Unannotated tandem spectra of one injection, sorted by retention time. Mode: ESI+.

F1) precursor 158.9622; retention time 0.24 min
78.997: 20 | 84.937: 11 | 86.992: 21 | 88.952: 5 | 88.990: 8 | 89.940: 16 | 90.948: 100 | 90.998: 14 | 97.969: 10 | 100.991: 10 | 103.024: 22 | 104.959: 11 | 105.003: 12 | 105.934: 9 | 107.952: 7 | 108.956: 8 | 113.959: 7 | 117.923: 7 | 117.946: 20 | 118.941: 10 | 126.047: 11 | 127.005: 14 | 128.988: 8 | 129.105: 13 | 133.036: 18 | 147.952: 8

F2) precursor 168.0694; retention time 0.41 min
78.016: 5 | 79.022: 50 | 80.024: 4 | 90.056: 57 | 90.993: 5 | 91.062: 7 | 99.011: 7 | 100.000: 7 | 101.003: 20 | 101.998: 6 | 102.990: 4 | 108.017: 100 | 109.014: 16 | 112.001: 3 | 119.007: 4 | 122.034: 4 | 126.028: 4 | 129.026: 4 | 138.020: 6 | 151.048: 3 | 156.026: 3

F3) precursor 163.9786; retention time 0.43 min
79.022: 65 | 81.016: 7 | 84.913: 12 | 84.959: 5 | 85.059: 100 | 86.059: 6 | 91.055: 7 | 95.047: 11 | 103.094: 13 | 105.044: 7 | 121.048: 7 | 123.046: 3 | 148.053: 7 | 163.979: 9

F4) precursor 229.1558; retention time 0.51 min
74.930: 6 | 79.023: 11 | 84.044: 6 | 87.026: 9 | 95.051: 6 | 96.084: 8 | 98.058: 6 | 101.004: 15 | 109.054: 6 | 111.069: 6 | 112.045: 6 | 112.088: 7 | 114.057: 13 | 118.088: 6 | 127.034: 15 | 132.108: 6 | 133.033: 14 | 134.041: 7 | 142.086: 71 | 150.060: 31 | 152.057: 7 | 153.045: 6 | 157.080: 6 | 166.043: 9 | 184.013: 14 | 186.107: 18 | 196.097: 6 | 229.156: 100

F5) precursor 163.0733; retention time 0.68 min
78.046: 4 | 79.022: 78 | 80.022: 6 | 82.027: 4 | 84.048: 12 | 85.028: 6 | 85.059: 100 | 86.063: 4 | 86.909: 5 | 91.052: 7 | 93.071: 4 | 95.049: 4 | 102.091: 9 | 103.038: 25 | 105.044: 5 | 107.073: 4 | 118.064: 8 | 119.049: 4 | 119.073: 4 | 120.081: 70 | 123.044: 5 | 137.014: 5

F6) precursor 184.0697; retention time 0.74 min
84.076: 13 | 88.968: 11 | 95.050: 12 | 96.052: 24 | 97.048: 11 | 114.985: 42 | 115.983: 15 | 116.910: 37 | 116.964: 10 | 123.117: 10 | 123.993: 100 | 125.002: 23 | 131.976: 14 | 132.922: 13 | 134.921: 84 | 137.079: 28 | 137.932: 11 | 144.991: 12 | 148.036: 9 | 148.957: 9 | 149.947: 13 | 151.812: 16 | 152.933: 43 | 153.962: 11 | 154.995: 29 | 167.955: 27 | 168.963: 12 | 184.073: 11

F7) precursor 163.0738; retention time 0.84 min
79.021: 48 | 80.025: 7 | 82.007: 4 | 82.021: 4 | 84.042: 3 | 84.960: 6 | 85.058: 100 | 86.093: 4 | 91.054: 4 | 93.072: 8 | 102.969: 4 | 103.035: 4 | 103.054: 20 | 105.039: 8 | 107.048: 12 | 120.080: 78

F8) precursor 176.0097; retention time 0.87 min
77.000: 25 | 81.996: 4 | 83.906: 4 | 86.004: 32 | 86.990: 4 | 95.010: 100 | 97.995: 4 | 99.991: 3 | 104.015: 22 | 106.998: 10 | 107.993: 3 | 111.024: 4 | 116.006: 50 | 118.000: 3 | 123.974: 4 | 125.011: 18 | 130.098: 8 | 143.073: 3 | 146.008: 4

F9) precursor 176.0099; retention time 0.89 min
76.997: 7 | 86.004: 60 | 88.003: 3 | 95.010: 100 | 96.005: 5 | 97.998: 6 | 104.016: 13 | 108.995: 8 | 116.006: 24 | 117.000: 4 | 125.012: 20 | 132.957: 4

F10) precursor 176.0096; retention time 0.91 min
74.977: 4 | 76.998: 28 | 85.027: 3 | 86.004: 54 | 87.003: 4 | 95.009: 100 | 96.005: 9 | 97.995: 4 | 101.003: 8 | 104.014: 23 | 106.014: 3 | 107.001: 9 | 108.995: 3 | 116.005: 51 | 117.006: 4 | 117.999: 6 | 118.995: 3 | 125.010: 23 | 129.004: 5 | 130.092: 3 | 146.006: 13

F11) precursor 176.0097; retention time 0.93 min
76.999: 14 | 79.019: 9 | 86.004: 65 | 87.004: 3 | 89.979: 3 | 95.009: 100 | 96.007: 7 | 97.993: 3 | 104.015: 28 | 107.001: 5 | 108.998: 11 | 116.005: 39 | 116.109: 3 | 125.010: 30 | 127.013: 4 | 146.005: 7

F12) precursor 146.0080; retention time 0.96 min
77.002: 11 | 81.017: 5 | 84.045: 46 | 84.077: 11 | 86.003: 38 | 86.061: 7 | 87.043: 7 | 87.905: 6 | 90.946: 8 | 95.010: 100 | 99.042: 8 | 100.113: 8 | 103.058: 6 | 104.014: 19 | 116.910: 18 | 116.982: 12 | 118.068: 7 | 119.085: 7 | 120.079: 6 | 120.957: 5 | 125.013: 8 | 125.987: 8 | 126.978: 7 | 128.075: 4 | 128.948: 7 | 130.084: 7 | 131.960: 6 | 134.920: 26

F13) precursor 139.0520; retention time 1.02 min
77.038: 3 | 79.021: 100 | 79.983: 3 | 81.016: 6 | 83.044: 3 | 86.002: 6 | 86.991: 5 | 88.000: 5 | 90.950: 6 | 93.044: 44 | 95.057: 3 | 96.005: 5 | 110.986: 5 | 111.041: 5 | 116.966: 5 | 121.040: 43 | 121.078: 7 | 139.054: 10

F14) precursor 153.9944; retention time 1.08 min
75.026: 5 | 79.022: 100 | 84.082: 10 | 93.043: 8 | 96.059: 8 | 110.019: 10 | 110.035: 12 | 111.053: 19 | 114.068: 8 | 121.039: 8 | 134.915: 8 | 135.930: 9 | 136.017: 9 | 137.038: 14 | 139.003: 7

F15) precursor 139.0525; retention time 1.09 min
76.998: 7 | 79.021: 100 | 79.082: 3 | 79.985: 10 | 86.004: 26 | 88.000: 16 | 93.044: 35 | 94.047: 6 | 95.005: 7 | 95.063: 8 | 96.007: 9 | 97.042: 10 | 99.004: 9 | 104.012: 10 | 110.009: 18 | 110.031: 6 | 112.925: 10 | 117.003: 5 | 121.038: 58 | 122.042: 8 | 139.050: 18

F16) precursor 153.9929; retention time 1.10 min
79.021: 100 | 80.057: 7 | 87.907: 5 | 90.948: 6 | 95.060: 7 | 95.088: 10 | 97.062: 10 | 103.997: 8 | 105.916: 9 | 108.992: 5 | 130.941: 7

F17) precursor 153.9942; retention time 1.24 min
79.021: 100 | 80.020: 9 | 90.949: 8 | 93.022: 8 | 93.047: 8 | 110.011: 6 | 111.033: 10 | 124.989: 10 | 135.927: 5 | 145.986: 5 | 151.952: 5

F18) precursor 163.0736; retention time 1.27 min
79.021: 83 | 84.043: 10 | 84.959: 43 | 85.058: 100 | 87.930: 5 | 91.018: 6 | 95.950: 5 | 100.944: 4 | 120.083: 5 | 123.994: 7

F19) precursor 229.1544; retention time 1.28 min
79.053: 15 | 80.953: 10 | 81.016: 8 | 84.080: 18 | 84.958: 10 | 85.028: 100 | 85.060: 7 | 90.942: 12 | 108.957: 13 | 109.047: 12 | 118.979: 11 | 127.033: 17 | 142.078: 11 | 145.928: 7 | 155.102: 12 | 162.984: 4 | 175.998: 6 | 183.078: 10 | 185.934: 12 | 185.976: 9 | 195.998: 23 | 206.192: 5

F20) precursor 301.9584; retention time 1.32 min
79.023: 25 | 84.962: 12 | 88.037: 11 | 90.949: 14 | 96.044: 13 | 118.923: 25 | 118.941: 26 | 119.003: 16 | 119.935: 16 | 120.081: 100 | 121.917: 11 | 133.948: 17 | 134.917: 25 | 134.958: 43 | 138.949: 11 | 145.098: 11 | 150.953: 22 | 152.966: 58 | 161.954: 10 | 166.004: 12 | 166.088: 32 | 183.015: 11 | 199.118: 10 | 205.110: 13 | 223.943: 70 | 228.999: 10 | 238.971: 10 | 252.022: 10

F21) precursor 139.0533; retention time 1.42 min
77.997: 7 | 79.022: 100 | 80.049: 3 | 87.004: 6 | 95.009: 12 | 97.005: 5 | 104.015: 6 | 121.040: 16 | 126.960: 6

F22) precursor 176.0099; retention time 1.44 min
76.999: 18 | 79.022: 3 | 86.004: 52 | 95.009: 100 | 97.005: 3 | 97.994: 4 | 104.013: 20 | 107.002: 10 | 116.006: 35 | 125.011: 19

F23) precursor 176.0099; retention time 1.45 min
76.999: 14 | 79.021: 4 | 86.004: 69 | 86.994: 8 | 95.009: 100 | 104.015: 21 | 116.005: 34 | 117.005: 4 | 117.998: 5 | 125.012: 14 | 126.012: 5 | 129.011: 4

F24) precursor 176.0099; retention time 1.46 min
76.998: 19 | 86.005: 53 | 87.004: 3 | 95.009: 100 | 96.008: 5 | 104.016: 12 | 106.999: 8 | 116.006: 26 | 125.012: 17

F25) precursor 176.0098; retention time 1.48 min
76.998: 19 | 84.962: 4 | 86.004: 60 | 95.009: 100 | 96.006: 5 | 104.014: 21 | 106.998: 6 | 108.996: 5 | 116.005: 21 | 117.004: 8 | 118.000: 7 | 125.011: 16

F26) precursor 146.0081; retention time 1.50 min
77.000: 17 | 79.019: 6 | 84.046: 27 | 84.080: 17 | 84.959: 7 | 86.005: 20 | 90.947: 18 | 91.053: 25 | 95.008: 48 | 103.899: 5 | 104.013: 17 | 106.976: 8 | 107.074: 6 | 108.959: 14 | 108.997: 8 | 115.915: 12 | 116.006: 18 | 116.058: 5 | 116.911: 14 | 117.057: 11 | 117.911: 12 | 117.931: 6 | 118.065: 100 | 118.971: 8 | 123.990: 10 | 125.985: 8 | 134.920: 22 | 135.930: 7

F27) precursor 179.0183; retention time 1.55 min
74.951: 5 | 76.995: 6 | 79.022: 10 | 84.960: 8 | 86.004: 12 | 88.001: 8 | 91.057: 27 | 95.009: 11 | 96.008: 14 | 97.007: 11 | 98.009: 6 | 98.026: 8 | 100.944: 6 | 101.003: 100 | 102.006: 11 | 103.002: 6 | 104.013: 6 | 104.964: 7 | 107.938: 10 | 119.001: 7 | 120.990: 8 | 121.912: 7 | 123.971: 8 | 134.957: 11 | 135.047: 6 | 140.009: 6 | 140.953: 12 | 154.940: 7

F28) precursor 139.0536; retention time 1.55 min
78.998: 9 | 79.021: 100 | 81.014: 10 | 86.003: 6 | 93.044: 20 | 95.007: 10 | 105.047: 4 | 117.998: 8 | 121.037: 8

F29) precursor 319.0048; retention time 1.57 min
79.024: 5 | 84.960: 100 | 86.096: 5 | 102.970: 18 | 116.077: 3 | 120.081: 4 | 120.982: 8 | 134.958: 3 | 147.956: 3 | 155.126: 3 | 162.976: 22 | 164.968: 4 | 180.983: 14 | 195.894: 3 | 198.996: 5 | 257.076: 3

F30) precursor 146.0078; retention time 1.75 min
76.999: 9 | 84.082: 6 | 86.099: 7 | 91.054: 20 | 95.010: 29 | 98.970: 7 | 99.000: 6 | 100.945: 7 | 108.960: 10 | 116.909: 5 | 117.058: 30 | 118.066: 100 | 119.061: 9 | 119.838: 5 | 123.990: 20 | 130.073: 6 | 134.921: 28 | 135.928: 6

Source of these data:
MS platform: maXis
Method: aqueous extract
Run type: pooled QC
Project: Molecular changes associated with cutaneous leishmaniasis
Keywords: Leishmania major, cutaneous leishmaniasis, footpads, cell culture, parasite
Accession: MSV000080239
